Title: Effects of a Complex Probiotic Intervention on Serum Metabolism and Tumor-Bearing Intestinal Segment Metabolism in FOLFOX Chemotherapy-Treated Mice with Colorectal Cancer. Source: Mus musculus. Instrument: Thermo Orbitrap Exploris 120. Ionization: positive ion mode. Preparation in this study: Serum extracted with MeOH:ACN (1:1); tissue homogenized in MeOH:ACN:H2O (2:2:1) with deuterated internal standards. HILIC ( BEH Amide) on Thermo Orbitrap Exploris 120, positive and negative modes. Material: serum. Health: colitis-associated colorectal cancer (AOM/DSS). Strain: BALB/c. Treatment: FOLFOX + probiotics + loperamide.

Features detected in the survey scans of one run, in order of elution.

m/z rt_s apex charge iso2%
402.098 129 7.9e4 - -
135.044 129 7.3e4 - -
500.277 130 1.9e6 1 -
413.349 130 1.1e6 - -
186.113 130 5.8e5 - -
382.259 130 3.8e5 1 -
158.129 130 2.6e5 - -
344.243 130 2.1e5 - -
532.337 130 1.3e5 - -
101.107 130 8.4e4 - -
132.077 130 7.6e4 - -
108.056 130 2.2e6 - -
508.340 130 6.5e5 1 -
150.064 130 6.4e5 - -
526.351 130 5.1e5 - -
273.048 130 3.6e5 - -
574.291 130 3.1e5 - -
216.113 130 2.7e5 - -
274.201 130 2.4e5 - -
199.087 130 2.4e5 - -
257.074 130 1.9e5 - -
359.124 130 7.2e4 - -
333.171 131 6.5e5 1 -
316.145 131 5.5e5 1 -
738.449 131 1.2e5 - -
168.074 131 1.1e5 - -
358.259 132 2.2e6 1 -
426.322 132 2.1e6 1 -
534.318 132 9.4e5 1 -
373.274 132 4.2e5 - -
355.263 132 4.0e5 1 -
550.291 132 3.6e5 - -
391.284 132 8.7e4 - -
146.093 132 8.5e4 - -
243.134 132 8.0e4 - -
538.350 132 1.1e6 1 -
99.092 132 3.1e5 - -
372.274 132 1.4e5 - -
224.074 132 9.9e4 - -
259.116 132 9.9e4 - -
108.056 133 2.8e6 - -
498.320 133 1.4e6 1 -
166.038 133 1.9e5 - -
760.463 133 8.7e4 2 -
577.334 133 7.9e4 - -
237.149 133 7.5e4 - -
185.071 134 8.9e5 1 -
146.027 134 8.5e5 - -
202.098 134 8.1e5 1 -
112.059 134 3.4e5 - -
180.102 134 2.7e5 - -
356.243 134 2.1e5 - -
624.315 134 1.8e5 1 -
376.142 134 1.7e5 - -
149.071 134 1.5e5 - -
150.055 134 7.9e4 - -
112.051 134 2.0e6 - -
205.097 134 4.9e5 - -
554.418 134 4.2e5 - -
255.080 134 3.6e5 - -
120.056 134 2.9e5 - -
181.109 134 2.2e5 - -
340.137 134 2.1e5 - -
238.053 134 1.2e5 - -
174.079 134 1.1e5 - -
121.032 134 8.6e4 - -
578.347 134 7.7e4 - -
204.077 134 7.6e4 - -
330.228 135 6.0e5 1 -
272.186 135 1.2e5 - -
195.113 135 9.5e4 - -
108.056 136 3.0e6 - -
131.082 136 9.2e5 - -
526.387 136 4.6e5 - -
538.387 136 3.5e5 - -
552.330 136 2.6e5 1 -
102.091 136 2.3e5 - -
102.066 136 1.8e5 - -
286.140 136 1.2e5 - -
114.128 136 1.1e5 - -
213.123 136 8.7e4 - -
542.671 136 7.3e4 - -
88.112 136 7.3e4 - -
371.167 136 7.1e4 - -
782.475 136 7.0e4 - -
282.049 137 2.9e6 1 7
266.075 137 2.7e6 1 -
194.037 137 1.5e6 - -
70.065 137 1.4e6 - -
130.098 137 1.1e6 1 -
509.160 137 8.8e5 1 -
211.063 137 6.1e5 - -
70.029 137 5.8e5 - -
97.040 137 5.1e5 - -
196.034 137 4.7e5 - -
81.045 137 3.4e5 - -
510.320 137 2.1e5 - -
525.135 137 1.9e5 - -
172.097 137 1.9e5 - -
357.153 137 1.4e5 - -
